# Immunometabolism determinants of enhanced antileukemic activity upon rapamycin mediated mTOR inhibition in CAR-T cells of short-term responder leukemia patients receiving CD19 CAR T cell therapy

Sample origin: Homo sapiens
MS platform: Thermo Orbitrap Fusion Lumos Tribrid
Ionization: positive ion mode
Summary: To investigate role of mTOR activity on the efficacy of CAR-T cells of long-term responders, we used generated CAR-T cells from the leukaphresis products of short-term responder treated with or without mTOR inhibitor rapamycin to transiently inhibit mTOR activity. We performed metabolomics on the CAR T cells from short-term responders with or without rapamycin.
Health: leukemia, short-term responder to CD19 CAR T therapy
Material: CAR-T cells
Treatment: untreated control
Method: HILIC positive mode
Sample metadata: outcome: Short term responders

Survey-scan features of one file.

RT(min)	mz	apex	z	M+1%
10.87	373.1133	1.2e5	-	-
10.88	196.0460	1.4e6	-	-
10.88	348.1239	9.9e5	-	-
10.88	589.1328	9.2e5	-	-
10.88	370.1057	8.6e5	-	-
10.88	545.1690	8.4e5	-	-
10.88	290.0783	7.2e5	1	12
10.88	567.1506	7.2e5	-	-
10.88	213.0232	5.5e5	-	-
10.88	611.1147	5.2e5	-	-
10.88	392.0879	4.4e5	-	-
10.88	523.1870	4.2e5	-	-
10.88	218.0279	3.4e5	-	-
10.88	365.0914	2.6e5	-	-
10.88	414.0699	2.4e5	-	-
10.88	343.1101	1.9e5	-	-
10.88	246.0520	1.6e5	-	-
10.88	456.0875	1.6e5	-	-
10.88	429.0679	1.5e5	-	-
10.88	235.0054	1.5e5	-	-
10.88	236.9983	1.4e5	-	-
10.88	333.9728	1.4e5	-	-
10.88	366.0083	1.4e5	-	-
10.88	276.9898	1.3e5	-	-
10.88	544.1653	1.3e5	-	-
10.88	588.1301	1.2e5	-	-
10.88	318.9566	1.2e5	-	-
10.88	566.1475	1.2e5	-	-
10.89	146.9804	1.4e6	-	-
10.89	106.0862	6.6e5	1	5
10.89	80.1310	3.7e5	-	-
10.89	359.0397	1.6e5	-	-
10.89	317.0082	1.6e5	-	-
10.89	251.9697	1.6e5	-	-
10.89	329.1572	1.5e5	-	-
10.89	273.0355	1.3e5	-	-
10.89	387.0729	1.2e5	-	-
10.90	479.1115	1.3e6	-	-
10.90	449.0853	2.5e5	-	-
10.90	224.0701	2.0e5	-	-
10.90	228.0199	1.5e5	-	-
10.90	295.0170	1.2e5	-	-
10.91	359.1244	2.4e5	-	-
10.92	781.2482	6.7e5	-	-
10.92	81.0447	5.5e5	-	-
10.92	299.0438	4.0e5	-	-
10.93	239.1329	6.6e5	-	-
10.93	760.2693	5.4e5	-	-
10.93	261.1309	2.4e5	-	-
10.94	178.2884	6.3e5	-	-
10.94	629.2270	4.2e5	2	70
10.94	115.0866	3.2e5	-	-
10.94	319.1410	2.8e5	-	-
10.95	195.0797	2.9e5	-	-
10.95	344.1847	2.6e5	-	-
10.95	242.0984	2.6e5	-	-
10.96	618.2359	1.2e6	2	68
10.96	737.7863	7.9e5	-	-
10.96	302.1147	7.2e5	-	-
10.96	515.1597	7.1e5	-	-
10.96	241.0957	6.7e5	-	-
10.96	152.0370	4.8e5	-	-
10.96	369.2163	4.6e5	-	-
10.96	157.1336	4.6e5	-	-
10.96	221.0954	4.5e5	-	-
10.96	497.1710	4.0e5	-	-
10.96	225.0903	4.0e5	-	-
10.96	342.1691	3.9e5	-	-
10.96	81.9204	3.5e5	-	-
10.96	269.0806	3.5e5	-	-
10.96	97.0760	2.8e5	-	-
10.96	257.0551	2.5e5	-	-
10.97	259.0725	1.1e6	-	-
10.97	235.0736	9.6e5	-	-
10.97	129.1022	9.0e5	-	-
10.97	475.1891	5.6e5	-	-
10.97	148.0428	4.2e5	-	-
10.97	243.1286	3.8e5	-	-
10.97	95.0604	3.3e5	-	-
10.97	235.1828	3.3e5	-	-
10.97	238.5991	3.2e5	-	-
10.97	99.0907	3.1e5	-	-
10.97	92.0369	2.2e5	-	-
10.97	160.1079	2.1e5	-	-
10.98	451.1890	4.3e5	-	-
10.98	241.0869	3.5e5	-	-
10.98	171.1492	3.3e5	-	-
10.98	122.0964	2.4e5	-	-
10.99	759.2667	1.2e6	-	-
10.99	473.1712	8.7e5	-	-
10.99	711.2690	4.2e5	-	-
10.99	279.0985	3.3e5	-	-
11.00	522.1713	6.9e5	-	-
11.00	104.0706	4.8e5	-	-
11.01	102.1277	6.8e5	-	-
11.01	781.2483	4.5e5	-	-
11.01	523.1652	2.8e5	-	-
11.01	265.1773	1.7e5	-	-
11.02	261.1309	1.9e5	-	-
11.02	803.2309	1.6e5	-	-
11.02	359.0562	1.4e5	-	-
11.03	543.1504	1.2e6	1	22
11.03	447.0759	6.1e5	-	-
11.03	118.0863	3.6e5	-	-
11.03	479.1118	1.8e5	-	-
11.03	457.1300	1.6e5	-	-
11.03	529.0788	1.4e5	-	-
11.04	252.1014	1.4e6	-	-
11.04	341.0284	2.2e5	-	-
11.04	323.0625	1.6e5	-	-
11.04	202.9693	1.6e5	-	-
11.05	219.0313	3.5e5	-	-
11.05	167.0229	1.9e5	-	-
11.06	351.0014	7.4e5	1	8
11.06	262.9816	6.7e5	-	-
11.06	274.0833	6.0e5	1	7
11.06	296.0654	2.6e5	-	-
11.06	202.2166	2.1e5	-	-
11.06	197.0591	2.1e5	-	-
11.06	140.1046	1.8e5	-	-
11.06	284.9725	1.7e5	-	-
11.06	368.0473	1.6e5	-	-
11.06	301.0344	1.5e5	-	-
11.07	433.0045	2.8e5	1	13
11.07	426.9877	1.5e5	-	-
11.08	118.1226	1.5e6	-	-
11.08	128.9535	4.0e5	-	-
11.08	189.0049	1.5e5	-	-
11.08	267.9680	1.3e5	-	-
11.09	113.1073	1.7e5	-	-
11.09	241.0231	1.5e5	-	-
11.10	344.9845	4.4e5	-	-
11.10	106.0862	4.2e5	-	-
11.10	226.9880	2.2e5	-	-
11.11	83.0604	1.3e6	-	-
11.12	128.9535	5.1e5	-	-
11.13	102.1277	6.4e5	-	-
11.13	124.0869	4.7e5	-	-
11.13	173.0785	2.1e5	-	-
11.14	81.0447	5.3e5	-	-
11.14	208.0751	3.3e5	-	-
11.14	230.0571	1.6e5	-	-
11.15	264.0972	5.7e5	-	-
11.16	118.1227	1.5e6	-	-
11.16	125.1073	5.8e5	-	-
11.17	130.1590	3.6e5	-	-
11.17	244.9541	1.8e5	-	-
11.17	145.9856	1.4e5	-	-
11.17	107.9668	1.4e5	-	-
11.17	326.9759	1.3e5	-	-
11.17	269.9662	1.2e5	-	-
11.19	302.9397	3.2e5	-	-
11.19	121.9662	1.3e5	-	-
11.20	128.9535	5.3e5	-	-
11.20	242.9728	1.8e5	-	-
11.20	324.9214	1.4e5	-	-
11.21	138.0914	1.3e5	-	-
11.23	128.9535	5.1e5	-	-
11.23	80.1310	2.1e5	-	-
11.23	267.0092	1.6e5	-	-
11.23	177.0135	1.4e5	-	-
11.23	198.9955	1.3e5	-	-
11.24	87.0917	4.9e5	-	-
11.24	130.1590	3.7e5	-	-
11.24	162.0087	2.9e5	-	-
11.24	164.0069	1.5e5	-	-
11.25	663.4531	1.5e5	-	-
11.27	106.0862	4.9e5	-	-
11.27	184.0945	2.7e5	1	10
11.27	95.0604	2.6e5	-	-
11.27	80.9479	2.1e5	-	-
11.27	222.0908	1.7e5	-	-
11.29	124.0869	4.9e5	1	11
11.29	134.0188	2.8e5	-	-
11.30	81.0447	5.0e5	-	-
11.31	87.0917	1.5e6	1	4
11.32	136.0481	5.5e5	-	-
11.32	130.1591	3.5e5	-	-
11.33	154.0587	1.5e6	1	5
11.33	176.0407	1.2e6	1	4
11.33	90.0550	2.9e5	-	-
11.33	329.0922	1.5e5	-	-
11.34	146.0925	6.1e5	-	-
11.34	258.0438	2.2e5	-	-
11.35	102.1278	6.7e5	-	-
11.35	124.0869	4.7e5	-	-
11.36	264.0972	8.9e5	1	7
11.36	139.1230	2.1e5	-	-
11.37	106.0862	5.2e5	-	-
11.37	226.2109	1.3e5	-	-
11.38	114.1026	2.1e5	-	-
11.40	81.0447	5.3e5	-	-
11.40	95.0604	2.5e5	-	-
11.40	86.0964	2.3e5	-	-
11.40	107.9668	1.4e5	-	-
11.43	106.0863	5.8e5	-	-
11.43	169.0641	2.9e5	-	-
11.43	80.1310	2.1e5	-	-
11.43	191.0462	1.3e5	-	-
11.44	225.2075	9.0e5	-	-
